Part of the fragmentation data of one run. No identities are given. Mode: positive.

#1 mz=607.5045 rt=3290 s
135.0776 | 28
149.0418 | 23
225.1098 | 30
261.2515 | 42
265.2845 | 83
266.2675 | 55
267.2911 | 43
277.2754 | 47
279.2713 | 1000
281.2405 | 24
291.2657 | 32
299.3177 | 39
309.2512 | 55
311.2700 | 24
353.3647 | 47
551.3914 | 154
571.6390 | 24
589.6171 | 142

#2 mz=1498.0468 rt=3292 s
364.2968 | 101
365.3393 | 70
386.4226 | 95
716.6466 | 90
731.6261 | 384
732.7024 | 861
746.7097 | 96
748.5903 | 259
749.6794 | 356
750.6018 | 298
766.6091 | 1000
767.8275 | 269
780.8076 | 300
782.8394 | 86
792.7094 | 130
793.6360 | 86
949.8448 | 298
950.7584 | 322

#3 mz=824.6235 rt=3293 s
184.0199 | 376
185.0238 | 127
186.1089 | 41
262.0635 | 47
625.6625 | 447
639.7029 | 1000
640.9721 | 45
641.6080 | 48
683.8311 | 49
723.6252 | 66
726.7044 | 130
742.6937 | 342
748.7438 | 32
764.9865 | 74
765.6707 | 280
766.6803 | 462
806.7314 | 217
807.6848 | 72

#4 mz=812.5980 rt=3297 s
183.9963 | 1000
184.9953 | 216
185.9868 | 52
207.9360 | 188
341.3505 | 29
393.1436 | 54
523.4549 | 13
528.3561 | 18
529.3229 | 22
605.6367 | 124
627.5987 | 910
628.2816 | 34
671.6092 | 26
688.6696 | 15
689.5099 | 149
714.6784 | 98
725.6456 | 170
753.5374 | 141

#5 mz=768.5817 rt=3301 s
183.9777 | 1000
184.9700 | 135
185.9591 | 28
481.3383 | 12
482.3444 | 11
526.3371 | 25
527.3712 | 55
528.4284 | 20
585.5444 | 32
625.5818 | 12
626.5611 | 31
627.5607 | 138
670.5002 | 19
708.5411 | 85
709.5126 | 211

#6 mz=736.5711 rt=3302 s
124.9996 | 29
184.0730 | 1000
185.0765 | 254
186.0773 | 103

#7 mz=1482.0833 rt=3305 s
681.6475 | 106
716.6527 | 490
730.6467 | 93
734.6907 | 479
735.6633 | 677
736.7202 | 439
740.7063 | 219
746.6920 | 803
747.7731 | 1000
748.7069 | 627
749.7755 | 148
760.6954 | 100
761.6870 | 95
762.7608 | 130
764.6788 | 439
766.7661 | 743
1115.7244 | 109
1423.1783 | 176

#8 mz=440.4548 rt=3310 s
171.0395 | 55
248.9453 | 46
286.2871 | 87
287.3357 | 53
314.3919 | 53
315.2939 | 47
317.1202 | 67
328.3556 | 143
366.3907 | 67
378.3436 | 48
380.2237 | 134
383.3073 | 56
384.2943 | 75
395.3196 | 86
399.2538 | 106
405.4506 | 157
422.5196 | 1000
423.3888 | 561

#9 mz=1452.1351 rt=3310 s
716.6543 | 41
717.8193 | 73
718.6572 | 1000
719.6050 | 23
732.7201 | 119
734.6292 | 688
735.6455 | 48
736.7258 | 12
748.6654 | 135
749.6973 | 11
803.8384 | 12
901.7501 | 35
917.7104 | 95
1392.4716 | 10
1393.1469 | 44
1452.1362 | 10

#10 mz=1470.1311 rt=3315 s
734.6759 | 601
735.6603 | 1000
736.6161 | 586
748.6591 | 90
749.6736 | 168
750.6545 | 82
820.7854 | 11
859.6610 | 10
917.6750 | 33
918.7284 | 72
919.7423 | 45
1411.2144 | 50

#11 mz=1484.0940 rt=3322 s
681.4966 | 56
690.5690 | 60
716.5613 | 302
717.3788 | 59
718.7289 | 622
720.7028 | 106
721.8482 | 88
734.7206 | 134
742.6725 | 632
748.0862 | 220
763.7128 | 286
766.7589 | 197
768.6784 | 1000
899.7819 | 190
907.6764 | 206
925.7577 | 59
951.8224 | 56
1425.2031 | 52

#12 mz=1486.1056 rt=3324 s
542.6339 | 108
599.5848 | 215
667.4834 | 188
691.7562 | 142
692.8025 | 88
718.6362 | 365
726.5833 | 170
727.3527 | 177
741.5120 | 104
742.6229 | 348
744.6073 | 904
756.5641 | 148
758.3304 | 205
768.8699 | 1000
782.7274 | 519
853.7900 | 112
925.7557 | 96
1426.8522 | 117

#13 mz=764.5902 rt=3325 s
98.9837 | 14
124.9996 | 86
126.0033 | 11
127.0036 | 32
184.0730 | 1000
185.0766 | 439
186.0774 | 440
187.0808 | 95
188.0824 | 15

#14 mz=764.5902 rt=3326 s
183.9978 | 1000
185.0113 | 517
186.0117 | 456
187.0041 | 107
187.9525 | 16
499.4689 | 20
506.4472 | 10
623.5963 | 11
705.5604 | 140

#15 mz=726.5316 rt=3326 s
266.2588 | 25
267.2692 | 22
285.2530 | 12
361.2997 | 221
362.3169 | 345
363.3187 | 180
364.2964 | 936
365.2667 | 1000
366.2467 | 365
585.6265 | 12
599.5219 | 12
600.5840 | 20
601.5649 | 121
602.5579 | 31
667.6112 | 33
706.9971 | 11
707.6132 | 299
708.5813 | 259

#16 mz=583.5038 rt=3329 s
131.0135 | 39
135.0132 | 42
175.0919 | 40
201.1099 | 43
203.1671 | 95
261.3276 | 50
267.1896 | 69
269.2144 | 200
271.2249 | 49
277.2279 | 57
279.2527 | 1000
285.2260 | 161
287.1729 | 68
425.4803 | 60
491.5356 | 157
509.5992 | 71
547.5089 | 55
565.5832 | 299

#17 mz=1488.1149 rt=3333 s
504.6166 | 99
599.5997 | 117
718.7203 | 115
719.6612 | 141
723.6394 | 151
728.8387 | 725
744.7483 | 1000
746.7955 | 121
758.6866 | 381
770.4988 | 291
781.9932 | 194
782.7914 | 448
783.6371 | 89
911.8247 | 93
921.7593 | 134
1203.6870 | 114
1427.0529 | 254
1429.2463 | 83

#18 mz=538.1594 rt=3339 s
147.0654 | 316
149.0446 | 581
151.0413 | 171
221.0841 | 157
223.0653 | 120
281.0505 | 865
282.0508 | 429
283.0478 | 1000
299.0607 | 403
300.0612 | 209
301.0584 | 454
328.9624 | 184
343.0145 | 197
346.9736 | 154
361.0251 | 104
415.0350 | 111
416.0363 | 142
417.0336 | 791

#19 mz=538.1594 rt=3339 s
281.0887 | 103
282.0874 | 54
283.0946 | 140
299.1426 | 18
301.0893 | 15
504.4291 | 42
505.2094 | 439
519.6584 | 16
521.1849 | 1000

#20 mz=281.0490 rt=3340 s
83.0986 | 24
109.1338 | 25
155.2040 | 53
167.1931 | 27
176.1906 | 42
198.2108 | 31
220.2694 | 42
224.1898 | 40
237.2107 | 32
239.1026 | 29
245.2501 | 312
246.2653 | 138
254.8774 | 28
262.2162 | 25
263.3172 | 1000
265.1061 | 120
267.1080 | 116
268.1229 | 44

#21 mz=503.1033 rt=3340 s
147.0655 | 437
149.0446 | 790
167.0553 | 66
221.0841 | 269
225.0426 | 15
239.0948 | 58
281.0507 | 1000
299.0610 | 495
324.9864 | 15
326.9652 | 349
341.0172 | 261
344.9757 | 306
359.0280 | 126
399.0049 | 24
415.0362 | 497

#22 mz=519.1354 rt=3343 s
147.0654 | 297
149.0446 | 561
167.0542 | 54
207.0305 | 42
221.0838 | 102
225.0434 | 64
239.0948 | 29
265.0188 | 57
281.0503 | 1000
283.0315 | 61
299.0609 | 520
324.9845 | 36
326.9654 | 240
327.0866 | 23
341.0181 | 85
344.9754 | 204
359.0316 | 36
415.0330 | 40

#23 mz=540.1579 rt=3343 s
147.0654 | 197
149.0446 | 455
149.0618 | 146
151.0412 | 307
281.0505 | 319
282.0509 | 296
283.0476 | 1000
284.0480 | 343
285.0450 | 450
300.0608 | 134
301.0583 | 539
302.0586 | 182
303.0558 | 210
343.0146 | 148
345.0112 | 147
417.0332 | 229
418.0341 | 221
419.0320 | 641

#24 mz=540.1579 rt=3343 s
281.1034 | 29
282.0263 | 30
283.0263 | 122
284.0208 | 39
285.0216 | 58
301.0113 | 17
506.1567 | 38
507.1329 | 421
521.5737 | 15
523.0983 | 1000

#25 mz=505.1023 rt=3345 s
147.0654 | 515
149.0446 | 1000
149.0621 | 142
151.0413 | 276
221.0840 | 254
223.0806 | 128
281.0505 | 625
282.0512 | 281
283.0477 | 722
299.0609 | 312
300.0620 | 136
301.0584 | 364
326.9637 | 132
328.9628 | 337
343.0146 | 231
344.9750 | 141
346.9738 | 261
417.0338 | 638

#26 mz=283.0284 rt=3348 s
95.0852 | 31
97.1011 | 51
100.0750 | 29
111.1163 | 33
135.1163 | 45
247.2408 | 47
249.9886 | 55
250.9835 | 37
265.0186 | 36
266.0197 | 1000
267.0164 | 825
267.9990 | 122
268.9956 | 102

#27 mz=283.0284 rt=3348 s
114.0801 | 33
128.1064 | 37
134.9956 | 27
137.1654 | 30
151.0790 | 39
156.0359 | 62
163.0706 | 48
177.0693 | 31
181.2229 | 27
191.2168 | 33
212.2632 | 31
226.1835 | 28
247.1783 | 467
248.1618 | 143
264.2776 | 31
265.1882 | 1000
266.2250 | 292
267.0532 | 42

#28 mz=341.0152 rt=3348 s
324.9857 | 105
326.9623 | 5
341.0170 | 1000

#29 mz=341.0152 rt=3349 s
73.0331 | 16
95.0832 | 14
109.1403 | 10
111.0831 | 37
113.0332 | 11
133.0864 | 27
138.0692 | 14
203.2037 | 15
208.2584 | 16
267.2297 | 23
296.3566 | 10
299.1992 | 35
323.2708 | 64
325.0240 | 1000
326.0041 | 529
327.0691 | 24
341.0187 | 895

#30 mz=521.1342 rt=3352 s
221.1047 | 10
264.3250 | 43
265.2742 | 17
281.0215 | 248
282.0358 | 110
283.0279 | 297
299.0830 | 47
300.1411 | 19
301.0535 | 41
343.0520 | 10
417.1152 | 11
431.4158 | 13
502.5094 | 54
503.6788 | 57
505.1312 | 1000

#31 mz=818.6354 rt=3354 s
183.9845 | 1000
478.4141 | 17
504.3978 | 43
506.6083 | 25
552.4646 | 75
605.7489 | 28
631.6773 | 17
632.6846 | 42
633.7593 | 288
635.7872 | 19
677.5557 | 172
695.5838 | 34
720.5447 | 37
758.7012 | 105
759.5919 | 511
760.6865 | 939
800.7933 | 69
801.7845 | 21

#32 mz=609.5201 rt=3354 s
171.0871 | 57
185.0505 | 46
199.1691 | 48
203.2201 | 64
261.2635 | 54
269.2875 | 104
277.2971 | 46
279.2797 | 1000
285.2308 | 98
287.2551 | 96
305.3329 | 349
311.2799 | 84
313.2384 | 45
355.1104 | 83
517.6037 | 68
535.6580 | 80
573.6416 | 61
591.5671 | 517

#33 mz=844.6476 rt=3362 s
106.0950 | 46
146.9814 | 168
184.0728 | 1000
197.1929 | 47
198.1834 | 50
226.9135 | 46
355.6547 | 46
409.8603 | 48
434.4194 | 49
448.9861 | 61
577.0739 | 65
607.2114 | 56
660.5443 | 49
661.5336 | 90
718.5240 | 53
762.8439 | 55
785.5332 | 130
823.3689 | 58

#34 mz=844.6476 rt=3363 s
184.0780 | 58
478.3776 | 13
639.5422 | 14
645.6953 | 21
658.6738 | 14
659.7689 | 146
660.6825 | 13
661.6425 | 40
703.7144 | 26
746.7286 | 18
762.7780 | 17
782.7043 | 13
784.7775 | 130
785.6261 | 915
786.6545 | 1000
787.2711 | 41
826.7646 | 77
827.6931 | 20

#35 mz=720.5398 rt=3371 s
104.1061 | 10
124.9998 | 16
184.0729 | 1000
185.0767 | 136
186.0771 | 49
239.2375 | 10
252.2670 | 16
577.5176 | 22
578.5209 | 28
579.5237 | 209

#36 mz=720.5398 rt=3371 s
184.0170 | 150
185.0433 | 19
577.6167 | 97
578.6750 | 166
579.6129 | 1000
580.2704 | 33

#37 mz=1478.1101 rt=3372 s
692.5913 | 399
693.5906 | 171
718.6009 | 1000
719.6088 | 962
732.7390 | 205
733.6851 | 119
753.7065 | 73
760.6013 | 738
761.6671 | 656
762.8427 | 77
774.6960 | 102
775.7661 | 133
786.8160 | 164
787.7533 | 261
801.7369 | 100
804.8604 | 99
943.8683 | 166
944.8099 | 114

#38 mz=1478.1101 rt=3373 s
692.6734 | 208
718.5657 | 1000
732.7200 | 90
734.6348 | 55
744.6235 | 124
745.7527 | 59
746.7213 | 45
748.6804 | 44
760.6952 | 570
761.7333 | 39
774.6871 | 149
786.6471 | 233
800.8795 | 30
901.6924 | 34
943.6262 | 97
969.7501 | 27
1332.6693 | 30
1419.1047 | 56

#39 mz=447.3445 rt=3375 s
83.0295 | 22
85.0628 | 266
99.0536 | 210
141.0406 | 853
148.9615 | 84
167.0493 | 16
286.7390 | 11
289.1194 | 1000
307.1852 | 381
431.0106 | 41

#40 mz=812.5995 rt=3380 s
184.0296 | 1000
184.9637 | 195
186.0016 | 24
207.9395 | 21
525.4492 | 15
527.4194 | 11
605.6549 | 21
627.6351 | 38
628.6055 | 19
714.6190 | 12
725.5969 | 19
751.6713 | 24
752.6135 | 124
753.5738 | 26

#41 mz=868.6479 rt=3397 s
357.0964 | 37
464.4729 | 86
504.2658 | 38
584.3716 | 64
586.2576 | 46
669.8387 | 36
683.6246 | 476
685.5375 | 87
762.5599 | 46
783.7832 | 258
808.6858 | 157
809.6447 | 398
810.7638 | 1000
811.5599 | 41
819.2754 | 166
833.0890 | 79
850.8041 | 131
851.9355 | 85

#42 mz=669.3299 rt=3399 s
151.1046 | 15
181.1609 | 14
195.1399 | 14
277.2783 | 112
295.2625 | 1000
340.0163 | 361
649.9869 | 11
651.4086 | 190
652.3336 | 775

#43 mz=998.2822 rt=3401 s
267.0285 | 73
281.0237 | 311
341.0475 | 176
355.0673 | 428
371.1242 | 295
415.1829 | 58
429.1311 | 770
445.1686 | 271
502.1956 | 47
503.1279 | 705
519.2138 | 60
577.1350 | 38
651.0466 | 37
741.3716 | 45
961.2507 | 37
962.3334 | 249
963.2906 | 1000
980.0045 | 49

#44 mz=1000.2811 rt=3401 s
281.0724 | 206
341.0486 | 133
342.9845 | 95
355.0397 | 301
356.0554 | 162
357.0492 | 159
371.0577 | 190
373.1748 | 107
429.0468 | 532
430.0977 | 278
431.0848 | 327
445.2331 | 107
446.1232 | 97
503.0629 | 312
504.1350 | 220
505.0855 | 337
964.4120 | 313
965.1762 | 1000

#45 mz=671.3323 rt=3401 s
125.1261 | 13
181.1322 | 16
221.2653 | 11
277.2557 | 66
295.2880 | 694
297.3178 | 289
340.0278 | 135
341.0206 | 84
342.0161 | 226
650.7308 | 17
651.9551 | 65
653.2224 | 161
654.2995 | 1000

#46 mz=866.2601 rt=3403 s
281.1260 | 130
355.0798 | 660
356.0715 | 375
357.0518 | 536
371.1935 | 131
373.1638 | 115
429.1186 | 147
431.1934 | 141
445.1583 | 110
446.1438 | 106
447.1293 | 164
503.1255 | 99
504.1670 | 136
505.1626 | 265
579.1823 | 148
816.6948 | 372
817.3478 | 1000
831.2477 | 403

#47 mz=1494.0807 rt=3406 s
364.1887 | 142
392.4121 | 144
603.6194 | 575
627.6176 | 818
726.6216 | 358
732.6499 | 393
733.7721 | 433
734.5918 | 954
744.5953 | 640
748.5819 | 177
749.5222 | 141
750.5285 | 890
760.6740 | 1000
761.6465 | 245
762.6530 | 387
768.5311 | 979
774.6068 | 285
994.7428 | 157

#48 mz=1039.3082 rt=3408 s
329.0970 | 174
398.3523 | 207
459.3623 | 196
616.4815 | 169
650.7634 | 202
729.4877 | 142
786.9586 | 146
870.5472 | 151
898.6314 | 140
912.1111 | 168
979.6031 | 924
980.7565 | 150
981.6724 | 409
994.9398 | 141
1003.7067 | 326
1020.7117 | 684
1021.7982 | 1000
1022.8971 | 186

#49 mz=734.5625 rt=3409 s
183.9923 | 965
184.9828 | 43
186.0116 | 11
237.0166 | 48
238.0334 | 38
239.0345 | 63
239.9942 | 11
294.2675 | 12
295.3185 | 17
496.4191 | 10
579.7006 | 14
587.6704 | 12
609.6058 | 32
610.6299 | 32
683.4124 | 31
684.4438 | 109
685.2372 | 1000

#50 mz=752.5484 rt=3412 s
359.3255 | 57
360.3416 | 93
361.3348 | 62
363.3825 | 303
364.3397 | 227
365.3480 | 250
366.3363 | 130
387.3632 | 60
388.3657 | 108
389.4396 | 90
390.3622 | 1000
391.3475 | 30
392.3622 | 272
393.3532 | 362
394.3524 | 199
611.6663 | 330
733.6758 | 52
734.6500 | 298

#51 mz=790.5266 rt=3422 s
183.9927 | 66
185.0030 | 22
186.0009 | 15
506.2964 | 12
591.6879 | 10
605.5983 | 752
606.2995 | 15
627.5253 | 12
649.5570 | 963
650.1763 | 21
667.5700 | 70
731.5319 | 53
747.4863 | 1000

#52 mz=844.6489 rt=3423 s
183.9805 | 61
310.0900 | 78
361.3412 | 38
462.3984 | 132
463.4169 | 40
484.4383 | 55
604.2094 | 66
645.7518 | 43
659.6699 | 1000
661.4457 | 34
683.1329 | 32
689.8889 | 32
703.6554 | 174
757.2049 | 57
784.7019 | 106
785.6039 | 543
786.6240 | 513
826.6776 | 201

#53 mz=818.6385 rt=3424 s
95.0851 | 11
97.1007 | 26
111.1163 | 15
120.9659 | 42
124.9996 | 30
146.9816 | 151
164.0080 | 57
184.0729 | 1000
613.5538 | 63
635.5354 | 100
655.5551 | 45
676.5345 | 10
677.5378 | 116
759.5270 | 121

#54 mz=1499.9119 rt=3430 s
124.9996 | 69
146.9811 | 140
184.0729 | 1000
226.0759 | 49
255.8828 | 46
265.1876 | 50
276.7309 | 51
289.1896 | 48
303.8685 | 56
321.3411 | 49
323.0295 | 56
461.0324 | 56
520.7183 | 54
632.5541 | 70
634.5854 | 60
681.4863 | 106
740.5651 | 68
1499.9313 | 117

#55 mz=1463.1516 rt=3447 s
718.6798 | 55
719.7822 | 81
720.7222 | 1000
733.7675 | 14
734.7127 | 108
744.6774 | 697
745.6790 | 67
746.6925 | 66
758.6834 | 131
759.7239 | 11
760.7480 | 12
805.8344 | 12
903.7257 | 51
927.7400 | 87
1405.1888 | 54

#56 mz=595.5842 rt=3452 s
537.6314 | 1000
576.7104 | 13
577.6960 | 112

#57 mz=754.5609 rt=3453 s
163.9720 | 17
266.2962 | 40
267.2722 | 40
364.3221 | 802
365.3208 | 1000
366.3154 | 491
389.3484 | 261
390.3686 | 502
391.3487 | 379
392.4294 | 21
591.6310 | 11
613.6382 | 217
631.5774 | 13
695.6072 | 138
711.5743 | 307
734.8226 | 11
735.6738 | 90
736.6634 | 354

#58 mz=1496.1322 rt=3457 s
98.9837 | 34
104.1069 | 13
124.9997 | 125
184.0729 | 1000
185.0767 | 172
186.0776 | 56
192.1829 | 12
198.0855 | 15
273.0553 | 11
319.2652 | 11
376.3680 | 11
396.4857 | 12
501.8091 | 15
822.6296 | 16
984.6735 | 12
1015.5250 | 12
1155.1407 | 12
1349.8293 | 31

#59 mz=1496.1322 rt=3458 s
720.5796 | 497
721.6398 | 1000
722.6332 | 422
743.7708 | 143
746.6270 | 362
747.6589 | 515
748.6290 | 845
749.6316 | 594
750.7032 | 200
774.6520 | 476
775.6219 | 698
776.6978 | 496
789.6882 | 153
932.7944 | 120
1123.8533 | 265
1124.6310 | 123
1136.0975 | 158
1437.1484 | 254

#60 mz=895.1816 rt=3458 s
464.4748 | 24
488.4736 | 30
489.5309 | 32
771.1528 | 75
772.1272 | 305
787.5498 | 124
788.1790 | 463
789.3320 | 27
793.6132 | 25
834.4350 | 29
835.4917 | 62
836.6453 | 36
846.2929 | 132
860.2491 | 52
862.1893 | 63
876.6500 | 112
878.0801 | 1000
879.1411 | 25

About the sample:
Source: Homo sapiens
Mass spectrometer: LTQ Orbitrap Velos
Sample: time: 3 hours; method: lipidomics, positive mode; treatment: MERS-CoV delta16 mutant infection; material: Calu-3 2B4 cells
Title: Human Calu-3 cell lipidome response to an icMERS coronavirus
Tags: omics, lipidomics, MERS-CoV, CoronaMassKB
